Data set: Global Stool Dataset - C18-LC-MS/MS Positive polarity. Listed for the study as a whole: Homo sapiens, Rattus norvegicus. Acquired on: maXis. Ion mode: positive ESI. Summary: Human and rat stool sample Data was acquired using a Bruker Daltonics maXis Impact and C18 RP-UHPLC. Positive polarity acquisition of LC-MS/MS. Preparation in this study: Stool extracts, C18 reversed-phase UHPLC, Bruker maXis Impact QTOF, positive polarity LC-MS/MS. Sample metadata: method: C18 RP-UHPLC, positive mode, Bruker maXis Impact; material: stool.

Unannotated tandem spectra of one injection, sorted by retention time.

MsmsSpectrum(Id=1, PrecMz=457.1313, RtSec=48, mzs=[110.0690, 112.0900, 125.0035, 129.1007, 138.0876, 145.0436, 152.0687, 170.0622, 173.0943, 175.1165, 184.1174, 208.1037, 223.0523, 225.9933, 226.0349, 254.0914, 277.1124, 289.1148, 335.1609, 373.1407, 414.1299, 457.1307], intensities=[206, 168, 214, 225, 234, 195, 238, 166, 144, 161, 160, 155, 155, 144, 164, 213, 179, 158, 318, 178, 154, 999])

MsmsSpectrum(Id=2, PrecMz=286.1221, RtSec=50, mzs=[88.9685, 95.0486, 96.0837, 101.0742, 110.0712, 115.0502, 116.0350, 116.0566, 124.0867, 125.0065, 126.0531, 127.0206, 127.0859, 128.1101, 130.0847, 134.0573, 134.0793, 159.0261, 178.0841, 185.1275, 202.0566, 241.0586], intensities=[82, 100, 78, 99, 100, 999, 224, 114, 86, 224, 87, 565, 101, 99, 112, 121, 89, 121, 93, 82, 81, 102])

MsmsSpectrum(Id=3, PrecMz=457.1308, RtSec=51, mzs=[125.0051, 129.1003, 130.0832, 132.0821, 145.0405, 148.0586, 152.0671, 159.0918, 173.1283, 182.0794, 223.0919, 225.0925, 226.0380, 254.1044, 284.1440, 285.1219, 310.0858, 320.0930, 335.1581, 349.1363, 414.1278, 457.1293], intensities=[569, 248, 161, 175, 171, 361, 180, 213, 176, 175, 326, 185, 195, 215, 176, 166, 166, 198, 168, 293, 291, 999])

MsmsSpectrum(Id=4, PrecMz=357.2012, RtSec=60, mzs=[123.0186, 123.0430, 126.0531, 131.0174, 134.0448, 144.0779, 146.0595, 147.0582, 159.0923, 164.8729, 165.0530, 166.1438, 170.0621, 178.0691, 186.1160, 187.0690, 188.0697, 189.0726, 205.0977, 206.1028, 221.0920, 227.0977], intensities=[55, 48, 53, 55, 48, 114, 362, 68, 113, 53, 67, 53, 55, 119, 55, 61, 999, 162, 108, 75, 48, 51])

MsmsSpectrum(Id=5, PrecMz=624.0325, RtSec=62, mzs=[331.9511, 393.9706, 413.9795, 415.9710, 455.9849, 475.9933, 477.9885, 540.0053, 558.0174, 622.0292, 624.0377], intensities=[32, 48, 23, 22, 29, 38, 54, 147, 54, 999, 31])

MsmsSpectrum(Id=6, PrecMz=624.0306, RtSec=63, mzs=[393.9697, 455.9863, 475.9943, 477.9881, 540.0062, 541.0054, 558.0173, 622.0289, 624.0327], intensities=[31, 27, 57, 52, 126, 23, 39, 999, 33])

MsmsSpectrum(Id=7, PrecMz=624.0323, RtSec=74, mzs=[331.9507, 393.9703, 413.9780, 415.9736, 455.9866, 475.9930, 477.9880, 540.0046, 541.0060, 558.0172, 622.0293, 624.0344], intensities=[28, 49, 20, 28, 33, 36, 61, 137, 23, 31, 999, 23])

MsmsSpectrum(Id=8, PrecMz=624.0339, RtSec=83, mzs=[331.9534, 393.9699, 415.9723, 455.9869, 475.9912, 477.9879, 540.0057, 541.0067, 558.0154, 622.0293, 624.0344], intensities=[22, 43, 23, 31, 35, 58, 114, 23, 48, 999, 27])

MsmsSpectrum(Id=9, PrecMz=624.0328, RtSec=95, mzs=[331.9529, 393.9698, 455.9881, 475.9944, 477.9897, 540.0054, 541.0063, 558.0152, 622.0291, 624.0319], intensities=[25, 38, 25, 47, 54, 119, 27, 42, 999, 27])

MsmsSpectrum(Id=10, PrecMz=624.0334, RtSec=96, mzs=[393.9692, 413.9742, 415.9750, 455.9873, 475.9927, 477.9870, 540.0052, 558.0156, 622.0287, 624.0356], intensities=[41, 28, 21, 35, 43, 70, 125, 47, 999, 28])

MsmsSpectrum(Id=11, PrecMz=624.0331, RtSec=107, mzs=[393.9713, 413.9758, 415.9713, 455.9880, 475.9935, 477.9895, 540.0048, 558.0150, 622.0292, 624.0339], intensities=[35, 27, 23, 37, 39, 48, 173, 47, 999, 32])

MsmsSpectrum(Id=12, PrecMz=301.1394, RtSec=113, mzs=[51.9356, 95.0489, 107.0490, 113.9948, 117.9774, 118.9803, 119.0830, 119.9942, 121.9912, 130.0478, 136.0755, 138.0582, 141.1064, 149.0592, 150.0973, 163.9829, 172.0913, 199.1777, 203.0962, 226.9979, 243.1031, 259.1547], intensities=[111, 280, 247, 121, 426, 229, 147, 382, 120, 198, 118, 126, 116, 115, 115, 999, 115, 110, 113, 111, 111, 121])

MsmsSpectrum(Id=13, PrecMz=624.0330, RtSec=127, mzs=[331.9537, 393.9700, 413.9755, 415.9730, 455.9854, 475.9907, 477.9885, 540.0059, 541.0092, 558.0143, 622.0287, 624.0317], intensities=[24, 53, 23, 24, 42, 44, 53, 139, 23, 43, 999, 27])

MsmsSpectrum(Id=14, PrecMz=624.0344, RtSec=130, mzs=[331.9525, 393.9699, 415.9709, 455.9882, 475.9913, 477.9890, 540.0051, 541.0072, 558.0155, 622.0297, 624.0349], intensities=[21, 32, 25, 32, 31, 60, 154, 24, 48, 999, 37])

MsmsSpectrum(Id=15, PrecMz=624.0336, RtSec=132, mzs=[393.9721, 413.9750, 415.9715, 455.9872, 475.9936, 477.9893, 540.0056, 541.0087, 558.0162, 622.0289, 624.0318], intensities=[34, 38, 22, 32, 31, 50, 117, 24, 35, 999, 36])

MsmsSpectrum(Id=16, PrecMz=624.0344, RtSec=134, mzs=[331.9515, 351.9589, 393.9687, 413.9763, 415.9712, 455.9866, 475.9917, 477.9885, 540.0059, 558.0137, 622.0290, 624.0338], intensities=[27, 21, 51, 26, 21, 29, 35, 46, 125, 43, 999, 22])

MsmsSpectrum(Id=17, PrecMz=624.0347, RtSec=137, mzs=[393.9692, 455.9891, 475.9914, 477.9889, 540.0059, 541.0103, 558.0161, 622.0290, 624.0347], intensities=[34, 27, 21, 57, 117, 26, 43, 999, 27])

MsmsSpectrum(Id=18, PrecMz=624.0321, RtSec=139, mzs=[393.9710, 455.9883, 475.9922, 477.9880, 540.0038, 541.0078, 558.0178, 622.0293, 624.0336], intensities=[40, 22, 39, 62, 140, 30, 49, 999, 22])

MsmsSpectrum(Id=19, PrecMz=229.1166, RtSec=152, mzs=[128.0479, 129.0556, 135.0650, 136.0737, 137.0492, 143.0537, 146.0584, 151.0790, 158.0950, 165.0771, 173.0913, 174.0519, 187.0585, 188.0690, 189.0763, 201.0400, 201.0770, 202.0850, 203.0944, 215.0558, 216.0981, 226.0855], intensities=[581, 405, 456, 344, 426, 384, 484, 352, 541, 700, 405, 388, 339, 761, 999, 346, 579, 335, 407, 630, 335, 354])

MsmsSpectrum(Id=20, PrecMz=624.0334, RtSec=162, mzs=[331.9541, 393.9700, 413.9762, 415.9726, 455.9857, 475.9933, 477.9880, 540.0049, 541.0081, 558.0163, 622.0286, 624.0303], intensities=[41, 31, 20, 23, 28, 32, 62, 162, 26, 47, 999, 45])

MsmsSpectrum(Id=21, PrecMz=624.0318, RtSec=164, mzs=[331.9514, 393.9686, 413.9771, 415.9690, 455.9875, 475.9928, 477.9884, 540.0056, 541.0037, 558.0156, 622.0287, 624.0358], intensities=[24, 63, 24, 31, 24, 32, 42, 133, 20, 51, 999, 28])

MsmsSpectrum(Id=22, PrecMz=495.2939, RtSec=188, mzs=[112.1116, 120.0795, 127.0392, 136.0743, 139.0887, 147.1128, 159.0840, 164.0699, 175.1196, 187.0741, 201.1192, 225.0927, 240.1382, 295.1593, 313.1729, 333.1435, 421.2120, 452.2529, 466.1747, 466.2699, 478.2675, 495.2959], intensities=[141, 202, 138, 312, 170, 143, 144, 156, 213, 162, 213, 167, 143, 171, 141, 152, 266, 236, 157, 392, 141, 999])

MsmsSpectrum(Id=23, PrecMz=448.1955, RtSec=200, mzs=[109.0412, 120.0798, 129.1022, 136.0744, 155.0842, 157.0955, 166.0839, 169.0904, 175.1165, 183.0796, 183.1056, 184.0849, 195.1125, 203.0621, 215.1376, 227.0839, 236.1392, 245.0864, 251.1490, 274.1259, 332.1219, 429.1807], intensities=[46, 65, 33, 116, 38, 31, 37, 51, 37, 999, 69, 102, 43, 33, 46, 33, 32, 35, 45, 32, 31, 33])

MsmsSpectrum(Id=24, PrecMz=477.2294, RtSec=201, mzs=[120.0792, 129.1021, 136.0754, 156.0763, 167.0809, 173.0950, 177.0549, 187.1080, 200.1086, 200.1523, 206.0579, 213.0891, 217.0790, 221.0795, 222.0835, 230.1419, 235.0908, 245.1098, 255.1456, 269.1701, 302.1429, 477.2312], intensities=[104, 160, 145, 80, 92, 87, 112, 120, 90, 82, 86, 378, 80, 696, 169, 124, 84, 78, 90, 100, 81, 999])

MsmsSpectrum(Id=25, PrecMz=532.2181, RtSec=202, mzs=[110.0711, 120.0791, 129.1017, 130.1067, 135.0812, 136.0783, 163.0742, 185.1321, 187.1026, 187.1425, 192.1008, 201.1246, 203.1188, 207.0631, 213.1618, 231.0948, 294.0821, 299.1186, 361.1010, 473.1432, 474.1489, 532.2136], intensities=[108, 126, 199, 106, 113, 180, 397, 134, 133, 114, 106, 110, 126, 123, 134, 118, 106, 111, 109, 999, 361, 133])

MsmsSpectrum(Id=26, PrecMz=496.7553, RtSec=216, mzs=[108.0438, 120.0802, 129.1012, 156.0104, 171.0757, 180.1086, 185.0998, 195.1106, 199.1781, 203.1010, 226.1512, 230.1371, 237.1310, 251.1138, 253.0885, 254.1591, 268.0865, 326.1377, 360.9920, 387.1996, 390.1430, 488.2485], intensities=[781, 811, 734, 365, 526, 345, 375, 349, 999, 490, 352, 506, 550, 379, 365, 365, 406, 365, 459, 480, 365, 446])

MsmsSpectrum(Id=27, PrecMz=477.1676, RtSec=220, mzs=[110.0712, 120.0789, 129.1014, 132.1234, 150.0551, 153.1003, 173.1291, 203.0608, 214.0305, 215.0344, 221.0770, 230.1413, 249.1145, 256.0782, 299.1403, 300.1354, 301.1371, 312.1632, 335.1446, 348.1613, 414.2741, 477.1705], intensities=[209, 119, 124, 69, 81, 70, 103, 88, 999, 164, 101, 78, 70, 105, 90, 73, 70, 70, 80, 80, 80, 99])

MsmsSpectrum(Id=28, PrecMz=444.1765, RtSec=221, mzs=[107.0486, 129.1025, 190.0844, 206.1179, 207.1223, 276.2073, 277.1912, 409.1374, 412.1270, 413.1286, 427.1501, 428.1523, 429.1536, 442.2711], intensities=[31, 29, 98, 122, 33, 22, 29, 32, 275, 63, 999, 303, 77, 35])

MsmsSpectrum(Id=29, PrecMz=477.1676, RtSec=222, mzs=[110.0698, 120.0805, 129.1039, 130.0671, 136.0746, 141.1019, 143.1190, 156.0771, 157.1314, 165.0594, 183.1141, 214.0317, 214.0592, 215.0368, 219.0663, 221.0779, 227.1083, 229.1127, 229.1536, 230.1397, 320.1119, 339.2119], intensities=[205, 194, 332, 271, 170, 285, 179, 206, 278, 213, 210, 999, 194, 221, 174, 170, 201, 213, 170, 210, 222, 253])

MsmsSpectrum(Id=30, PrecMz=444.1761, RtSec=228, mzs=[129.1005, 137.0591, 140.0693, 157.0970, 173.0911, 181.0915, 187.1444, 190.0831, 197.1307, 206.1150, 228.1309, 241.0737, 241.0957, 256.0950, 292.1384, 409.1378, 412.1236, 413.1272, 427.1488, 427.2227, 428.1528, 429.1528], intensities=[41, 31, 29, 25, 27, 24, 45, 48, 27, 25, 27, 29, 25, 24, 27, 32, 219, 58, 999, 25, 219, 62])

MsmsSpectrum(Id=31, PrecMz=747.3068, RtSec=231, mzs=[165.0632, 166.0654, 243.0731, 244.0769, 385.1468, 386.1533], intensities=[999, 104, 585, 66, 153, 42])

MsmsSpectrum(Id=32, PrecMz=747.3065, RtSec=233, mzs=[143.0806, 165.0633, 166.0661, 243.0734, 244.0760, 385.1476, 386.1521], intensities=[25, 999, 80, 505, 118, 98, 25])

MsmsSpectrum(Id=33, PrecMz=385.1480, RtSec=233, mzs=[56.8963, 102.0901, 120.0817, 125.0241, 129.1011, 139.0314, 143.0871, 155.1236, 156.0780, 165.0629, 166.0685, 171.0600, 185.0680, 197.1126, 213.0644, 220.1118, 227.0996, 243.0737, 251.0684, 261.0829, 294.1220, 331.2077], intensities=[57, 70, 86, 59, 140, 61, 57, 55, 56, 999, 122, 92, 63, 57, 55, 82, 100, 429, 58, 68, 67, 79])

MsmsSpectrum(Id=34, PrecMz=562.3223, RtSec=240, mzs=[110.0686, 120.0804, 121.0830, 129.1015, 136.0749, 197.1282, 217.0787, 217.1174, 218.1212, 219.1492, 220.1509, 226.1529, 226.1871, 245.0772, 247.1424, 248.1432, 265.1174, 277.1179, 277.1487, 316.1860, 346.2127, 355.1956], intensities=[55, 167, 56, 97, 99, 58, 98, 999, 167, 338, 98, 96, 58, 72, 200, 91, 96, 55, 47, 47, 60, 107])

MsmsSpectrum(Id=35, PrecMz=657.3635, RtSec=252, mzs=[129.1002, 157.0581, 171.1484, 173.1257, 199.1075, 229.0888, 243.1353, 252.1293, 279.1274, 280.1174, 285.1409, 300.1642, 307.1456, 341.1974, 373.0458, 393.1813, 422.2169, 423.2468, 432.6839, 610.2664, 640.2756, 657.3653], intensities=[92, 65, 154, 82, 69, 65, 82, 68, 92, 102, 65, 86, 97, 98, 65, 78, 67, 77, 71, 72, 94, 999])

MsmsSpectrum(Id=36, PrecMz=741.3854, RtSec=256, mzs=[110.0723, 120.0790, 127.0415, 177.0528, 189.0836, 201.1284, 241.0830, 285.1229, 293.1557, 299.1363, 313.1211, 315.1715, 412.1540, 463.1932, 497.6984, 498.2928, 539.6039, 548.5244, 567.7491, 735.4066, 739.2834, 741.3857], intensities=[25, 24, 39, 45, 25, 27, 26, 25, 35, 27, 24, 33, 30, 25, 25, 23, 26, 29, 39, 27, 23, 999])

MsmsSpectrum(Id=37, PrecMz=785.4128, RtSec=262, mzs=[185.0977, 206.1013, 210.0927, 229.1561, 259.1079, 267.1233, 349.0554, 365.1841, 367.1353, 374.2113, 401.0342, 424.1018, 454.1463, 484.6979, 546.1058, 598.3389, 670.3289, 771.2915, 776.3675, 782.5997, 783.2226, 785.4119], intensities=[82, 57, 64, 105, 60, 60, 58, 64, 57, 59, 71, 62, 60, 63, 58, 66, 63, 57, 57, 60, 60, 999])

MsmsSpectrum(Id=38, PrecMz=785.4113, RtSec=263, mzs=[130.1089, 143.0871, 185.1600, 215.1113, 252.1815, 299.1401, 328.1940, 347.0197, 357.1642, 409.2199, 429.2737, 468.7146, 477.4174, 487.2922, 501.2631, 538.1225, 598.5822, 635.0706, 652.1447, 735.5355, 753.2526, 785.4081], intensities=[151, 133, 159, 159, 138, 129, 149, 133, 138, 144, 146, 138, 155, 162, 131, 131, 135, 129, 157, 160, 129, 999])

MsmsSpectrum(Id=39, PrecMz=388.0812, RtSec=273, mzs=[92.9829, 110.9995, 130.9720, 157.0058, 159.0034, 171.0052, 172.0112, 173.0199, 175.0134, 175.9795, 193.9373, 202.9932, 203.9960, 204.9898, 205.9952, 217.0089, 218.0115, 221.9717, 248.9813, 249.9833, 250.9763, 260.9810], intensities=[43, 33, 28, 32, 107, 50, 28, 66, 24, 32, 53, 592, 53, 82, 21, 246, 28, 34, 999, 70, 126, 28])

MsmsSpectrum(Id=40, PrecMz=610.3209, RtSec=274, mzs=[129.1013, 141.0637, 155.0820, 157.0982, 195.1119, 197.1298, 197.1669, 215.1375, 226.1546, 237.1346, 243.1313, 254.1574, 255.1067, 270.1812, 271.1786, 339.2370, 341.1816, 369.1778, 370.1799, 426.2046, 488.2479, 582.3700], intensities=[394, 144, 340, 145, 128, 304, 128, 999, 507, 132, 105, 142, 105, 233, 119, 149, 130, 485, 168, 114, 289, 108])

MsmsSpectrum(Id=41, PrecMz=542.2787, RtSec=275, mzs=[136.0753, 155.0677, 157.1334, 182.0762, 183.1536, 185.1622, 213.1601, 215.1376, 223.1005, 226.0853, 229.1556, 243.1385, 261.1339, 305.1590, 349.1805, 362.2010, 375.2089, 388.8600, 393.2062, 437.2535, 521.2514, 542.2769], intensities=[404, 292, 323, 247, 328, 384, 323, 328, 270, 300, 474, 272, 303, 261, 289, 292, 267, 270, 309, 365, 303, 999])

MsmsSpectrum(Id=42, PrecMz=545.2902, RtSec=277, mzs=[120.0807, 129.1032, 133.0843, 136.0742, 139.0361, 143.1147, 159.0932, 170.0870, 187.1101, 195.1190, 199.0929, 217.0819, 272.1647, 287.1465, 297.1245, 312.0982, 321.1740, 329.1418, 477.2263, 542.2752, 542.7763, 545.2822], intensities=[206, 199, 332, 220, 202, 220, 175, 213, 278, 166, 170, 188, 164, 350, 182, 191, 179, 168, 173, 298, 330, 999])

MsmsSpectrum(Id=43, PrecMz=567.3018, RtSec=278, mzs=[99.0404, 107.0467, 111.0430, 112.0464, 120.0791, 133.0853, 136.0728, 169.0956, 177.1101, 185.1248, 213.0843, 271.0573, 315.1440, 393.2098, 437.2356, 542.2831, 552.3482, 564.2899, 564.7882, 565.2877, 565.3735, 567.2973], intensities=[117, 143, 127, 146, 109, 223, 105, 110, 130, 118, 119, 163, 136, 171, 184, 214, 123, 256, 366, 441, 198, 999])

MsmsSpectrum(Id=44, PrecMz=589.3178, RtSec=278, mzs=[95.0519, 95.0887, 120.0791, 129.1014, 134.0898, 175.1204, 215.1400, 229.1532, 246.0947, 247.1157, 262.1166, 263.1200, 299.1501, 301.1529, 305.1578, 435.1588, 525.2253, 528.6292, 564.2910, 586.3030, 586.8055, 589.3120], intensities=[196, 194, 459, 241, 175, 236, 179, 750, 222, 259, 424, 206, 177, 236, 210, 212, 222, 206, 212, 277, 200, 999])

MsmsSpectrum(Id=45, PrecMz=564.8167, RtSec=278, mzs=[120.0808, 129.1007, 133.0851, 155.0688, 167.0849, 177.1087, 185.1275, 195.1210, 202.0860, 229.1171, 283.1005, 305.1521, 316.1532, 330.1595, 348.1685, 349.1756, 357.2083, 393.2104, 426.1635, 433.2025, 437.2402, 555.7778], intensities=[789, 694, 420, 443, 406, 488, 406, 415, 652, 479, 434, 999, 538, 515, 415, 493, 479, 406, 474, 479, 534, 434])

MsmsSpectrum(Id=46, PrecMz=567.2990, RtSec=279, mzs=[110.0705, 122.0571, 129.1027, 133.0845, 138.0628, 151.1078, 155.0689, 173.0761, 177.1096, 201.1236, 245.1107, 261.1296, 272.1365, 305.1575, 318.1852, 393.2093, 481.2552, 530.3397, 564.2900, 564.7896, 565.2900, 567.2963], intensities=[152, 112, 140, 146, 110, 103, 144, 218, 301, 198, 122, 104, 102, 142, 125, 125, 103, 129, 275, 262, 377, 999])

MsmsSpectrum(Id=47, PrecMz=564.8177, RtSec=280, mzs=[99.0424, 102.0526, 129.0998, 132.0799, 133.0865, 137.0580, 173.0782, 215.1350, 240.1366, 243.1178, 258.1030, 261.1285, 271.0618, 300.1437, 327.1902, 339.0934, 349.1742, 349.2280, 350.1892, 393.2050, 396.2759, 437.2344], intensities=[404, 409, 813, 522, 999, 813, 491, 427, 404, 431, 431, 681, 699, 409, 481, 491, 699, 454, 409, 636, 468, 726])

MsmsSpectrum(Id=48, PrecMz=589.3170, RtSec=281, mzs=[99.0424, 120.0792, 129.0523, 129.1020, 133.0843, 156.0782, 159.0921, 217.1048, 261.1279, 262.1157, 287.1469, 305.1522, 349.1806, 371.1667, 481.2625, 489.2249, 564.3018, 586.3040, 586.7999, 587.3052, 587.7986, 589.3098], intensities=[95, 97, 74, 122, 202, 96, 74, 124, 113, 92, 77, 108, 77, 70, 105, 109, 73, 154, 314, 151, 87, 999])

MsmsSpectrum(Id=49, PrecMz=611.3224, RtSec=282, mzs=[129.0997, 133.0864, 138.0535, 185.0546, 195.1335, 199.1777, 209.1305, 217.1037, 234.1480, 273.1226, 299.1350, 349.1837, 393.2093, 437.2297, 481.2550, 525.2762, 586.2954, 608.0864, 608.3169, 608.8093, 609.3010, 611.3243], intensities=[338, 309, 309, 309, 338, 352, 266, 289, 248, 326, 427, 277, 294, 271, 372, 306, 318, 274, 701, 349, 254, 999])

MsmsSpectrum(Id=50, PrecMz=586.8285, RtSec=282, mzs=[110.0699, 111.0498, 121.0621, 129.1036, 137.0579, 159.0940, 177.1103, 201.1060, 215.1382, 217.1049, 239.1558, 261.1291, 331.1138, 349.1838, 393.2101, 394.2187, 436.2253, 437.2366, 481.2584, 522.2504, 542.7861, 564.2880], intensities=[590, 537, 388, 495, 722, 400, 438, 392, 479, 392, 483, 879, 392, 681, 999, 413, 504, 916, 396, 421, 475, 747])

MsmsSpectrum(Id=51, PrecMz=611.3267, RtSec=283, mzs=[110.0683, 120.0814, 125.0605, 133.0847, 136.0761, 159.0927, 183.1113, 189.0426, 229.1517, 261.1284, 269.1415, 299.1428, 303.1274, 305.1537, 331.1722, 373.1881, 437.2347, 490.5272, 608.3230, 608.8192, 609.3149, 611.3258], intensities=[167, 142, 145, 255, 280, 169, 160, 154, 143, 142, 170, 240, 161, 320, 184, 188, 146, 140, 205, 274, 340, 999])

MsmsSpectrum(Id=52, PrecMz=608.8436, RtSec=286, mzs=[99.0422, 111.0442, 125.0576, 129.1015, 133.0857, 137.0623, 144.0739, 177.1114, 181.0877, 187.1425, 195.1186, 205.0470, 217.1048, 229.1172, 233.0647, 245.0751, 262.1521, 271.0609, 305.1572, 349.1847, 393.2118, 437.2325], intensities=[266, 248, 233, 270, 999, 299, 510, 283, 262, 252, 221, 239, 268, 260, 219, 252, 275, 279, 541, 227, 211, 262])

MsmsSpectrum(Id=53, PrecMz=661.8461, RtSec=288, mzs=[129.1013, 136.0741, 157.0589, 169.1329, 182.0823, 187.1433, 199.0695, 201.1212, 216.0979, 244.0910, 252.1337, 268.1643, 286.1753, 287.1783, 293.1082, 357.1779, 428.2083, 511.2488, 529.2659, 568.2626, 641.3239, 656.3958], intensities=[554, 246, 300, 235, 471, 300, 302, 451, 982, 999, 289, 391, 469, 248, 308, 559, 285, 342, 233, 571, 383, 331])

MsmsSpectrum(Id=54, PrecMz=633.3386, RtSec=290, mzs=[129.1014, 133.0854, 136.0745, 169.1318, 181.0609, 211.1524, 217.1039, 254.1096, 261.1281, 277.0916, 299.1387, 315.1785, 347.1815, 393.2087, 419.2176, 463.2635, 481.2676, 525.2820, 630.3347, 630.8343, 631.3349, 633.3358], intensities=[82, 164, 61, 78, 62, 70, 58, 56, 58, 90, 84, 64, 59, 99, 82, 57, 82, 60, 260, 298, 237, 999])

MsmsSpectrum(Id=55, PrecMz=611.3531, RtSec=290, mzs=[87.0460, 99.0424, 120.0812, 125.0581, 129.1016, 133.0850, 136.0722, 151.0974, 155.0750, 167.0831, 177.1122, 178.1112, 244.1220, 272.1515, 280.1185, 314.1031, 349.1781, 393.2097, 496.2581, 591.3195, 608.3087, 608.8185], intensities=[406, 682, 504, 410, 919, 999, 410, 491, 455, 629, 803, 638, 491, 415, 495, 464, 477, 446, 504, 419, 950, 459])

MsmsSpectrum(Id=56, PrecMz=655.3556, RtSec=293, mzs=[111.0443, 129.0985, 133.0867, 135.0783, 177.1136, 215.1317, 217.1026, 229.1514, 245.1434, 261.1314, 287.1501, 299.1356, 345.1559, 349.1816, 393.2049, 433.1964, 437.2402, 611.3200, 652.3434, 652.8416, 653.3425, 655.3487], intensities=[57, 73, 57, 45, 77, 44, 71, 46, 42, 118, 44, 50, 49, 71, 91, 51, 84, 45, 208, 236, 187, 999])

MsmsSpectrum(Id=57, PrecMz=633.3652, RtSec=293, mzs=[113.0619, 133.0850, 137.0590, 155.0682, 167.0845, 170.0688, 177.1123, 195.1195, 199.0949, 201.1264, 213.0886, 243.1220, 261.1263, 283.1760, 285.1198, 305.1591, 331.1755, 358.1629, 371.2242, 375.1943, 630.3271, 630.8237], intensities=[355, 999, 670, 520, 389, 400, 834, 382, 568, 580, 367, 498, 348, 370, 426, 389, 370, 412, 520, 352, 487, 573])

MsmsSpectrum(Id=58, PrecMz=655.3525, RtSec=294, mzs=[111.0414, 113.0573, 129.1031, 133.0852, 155.0683, 195.1155, 215.0988, 240.1346, 287.1445, 299.1360, 305.1570, 332.1708, 349.1802, 350.1844, 393.2084, 437.2361, 481.2625, 652.3407, 652.8474, 653.3458, 653.8477, 655.3508], intensities=[71, 65, 92, 188, 58, 64, 59, 63, 55, 59, 70, 69, 125, 85, 100, 93, 67, 359, 367, 254, 73, 999])

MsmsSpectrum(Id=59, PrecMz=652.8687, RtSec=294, mzs=[111.0451, 120.0785, 129.1002, 131.0701, 133.0857, 137.0590, 155.0734, 175.0992, 177.1107, 190.1264, 218.0746, 221.1398, 261.1354, 305.1560, 341.1646, 349.1809, 393.2105, 437.2364, 464.2585, 481.2556, 630.3289, 630.8238], intensities=[381, 318, 309, 284, 999, 296, 334, 315, 514, 262, 312, 290, 300, 448, 281, 596, 290, 703, 321, 637, 343, 422])

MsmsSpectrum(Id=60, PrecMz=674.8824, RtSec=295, mzs=[119.0503, 133.0860, 137.0581, 155.0706, 157.0823, 159.0928, 177.1107, 205.1001, 210.0756, 217.0988, 221.1423, 233.0452, 261.1300, 265.1616, 285.1255, 299.1393, 305.1549, 321.1137, 437.2369, 481.2549, 525.2919, 653.3508], intensities=[511, 576, 665, 649, 446, 492, 999, 480, 419, 534, 427, 415, 695, 434, 423, 603, 615, 580, 749, 438, 430, 411])

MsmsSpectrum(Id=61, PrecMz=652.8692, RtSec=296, mzs=[114.1244, 129.1018, 131.0722, 133.0857, 158.0910, 167.0830, 177.1125, 189.0876, 195.1216, 243.1237, 258.0999, 287.1439, 305.1565, 313.1659, 327.1945, 349.1815, 371.1572, 375.1981, 393.2120, 437.2340, 481.2628, 483.2773], intensities=[281, 420, 291, 999, 310, 249, 247, 244, 225, 288, 310, 361, 261, 247, 374, 325, 222, 222, 400, 230, 261, 239])

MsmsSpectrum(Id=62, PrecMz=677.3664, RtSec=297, mzs=[110.0750, 129.1035, 133.0850, 137.0594, 159.0911, 177.1089, 199.0948, 201.1192, 217.1045, 229.1224, 243.1400, 286.1254, 287.1503, 393.2088, 437.2295, 481.2592, 525.2818, 674.3552, 674.8551, 675.2980, 675.3528, 677.3635], intensities=[48, 58, 96, 51, 47, 42, 45, 43, 95, 45, 45, 48, 65, 61, 55, 57, 42, 227, 223, 46, 157, 999])

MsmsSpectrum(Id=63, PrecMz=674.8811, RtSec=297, mzs=[120.0815, 129.1011, 133.0845, 140.0694, 177.1109, 215.1397, 243.1172, 261.1324, 281.1908, 288.1489, 301.1187, 305.1563, 327.1975, 349.1798, 350.1893, 361.1842, 392.1830, 393.2062, 437.2311, 481.2594, 525.2858, 653.3461], intensities=[376, 394, 999, 313, 368, 300, 255, 413, 250, 260, 355, 250, 294, 394, 381, 252, 237, 447, 615, 342, 381, 392])
